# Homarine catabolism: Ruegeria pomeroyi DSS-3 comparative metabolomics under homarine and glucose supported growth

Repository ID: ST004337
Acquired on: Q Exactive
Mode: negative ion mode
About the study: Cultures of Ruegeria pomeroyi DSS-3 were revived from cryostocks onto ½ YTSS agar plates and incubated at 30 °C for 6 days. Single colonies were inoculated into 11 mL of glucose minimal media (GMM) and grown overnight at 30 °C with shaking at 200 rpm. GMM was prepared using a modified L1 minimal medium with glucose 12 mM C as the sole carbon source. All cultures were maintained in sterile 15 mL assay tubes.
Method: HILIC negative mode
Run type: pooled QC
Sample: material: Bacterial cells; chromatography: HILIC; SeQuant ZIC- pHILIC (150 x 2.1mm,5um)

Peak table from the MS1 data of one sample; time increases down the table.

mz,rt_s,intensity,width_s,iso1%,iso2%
123.055,1490,3.2e5,8,-,-
146.035,1490,3.0e5,82,-,-
126.030,1490,2.9e5,68,-,-
98.035,1490,2.8e5,17,-,-
120.055,1490,2.6e5,8,-,-
84.027,1490,1.9e5,77,-,-
104.024,1490,1.4e5,88,-,-
99.007,1490,8.4e4,61,-,-
198.051,1490,7.4e4,8,-,-
131.045,1490,6.0e4,14,-,-
106.016,1490,5.6e4,2,-,-
97.003,1491,2.7e5,59,-,-
122.024,1491,1.1e5,34,-,-
117.029,1491,8.7e4,12,-,-
92.013,1491,7.6e4,65,-,-
104.034,1491,5.5e4,12,-,-
124.039,1491,8.9e4,64,-,-
88.039,1492,9.4e4,79,-,-
169.061,1493,7.7e4,45,-,-
121.028,1493,6.7e4,5,-,-
112.003,1493,2.7e5,2,-,-
80.013,1493,7.3e4,6,-,-
90.018,1493,6.7e4,2,-,-
206.057,1493,5.5e4,26,-,-
136.014,1493,1.2e5,50,-,-
142.061,1494,7.7e4,22,-,-
115.002,1494,5.9e4,28,-,-
159.040,1494,6.2e4,38,-,-
118.040,1494,2.8e5,8,-,-
155.045,1494,2.5e5,68,-,-
67.029,1494,2.3e5,81,-,-
116.024,1494,2.0e5,20,-,-
126.018,1494,1.9e5,2,-,-
180.041,1494,1.7e5,61,-,-
193.072,1494,1.7e5,87,-,-
110.023,1494,3.5e5,5,7,-
94.029,1494,3.4e5,4,8,23
120.019,1494,3.3e5,46,-,-
112.003,1494,2.8e5,3,-,-
130.040,1494,2.7e5,24,-,-
87.019,1494,2.5e5,60,-,-
168.041,1494,2.3e5,71,-,-
191.057,1494,1.9e5,82,-,-
61.017,1494,1.2e5,1,-,-
123.030,1494,1.0e5,4,-,-
109.014,1494,7.3e4,48,-,-
99.055,1495,9.3e4,83,-,-
131.045,1495,5.6e4,3,-,-
128.034,1496,2.7e5,2,-,-
154.025,1496,1.3e5,52,-,-
73.028,1496,1.1e5,75,-,-
85.039,1496,2.7e5,7,-,-
61.017,1496,8.2e4,2,-,-
123.030,1496,1.0e5,2,-,-
112.003,1497,3.1e5,1,-,-
135.019,1497,2.7e5,64,-,-
96.019,1497,1.3e5,3,-,-
171.040,1497,8.0e4,52,-,-
117.020,1497,6.9e4,2,-,-
106.016,1497,6.6e4,2,-,-
123.960,1498,1.3e5,1,-,-
78.991,1498,1.1e5,2,-,-
61.995,1498,2.2e5,1,-,-
112.003,1499,2.9e5,3,-,-
94.004,1499,1.2e5,1,-,-
82.029,1500,2.1e5,1,-,-
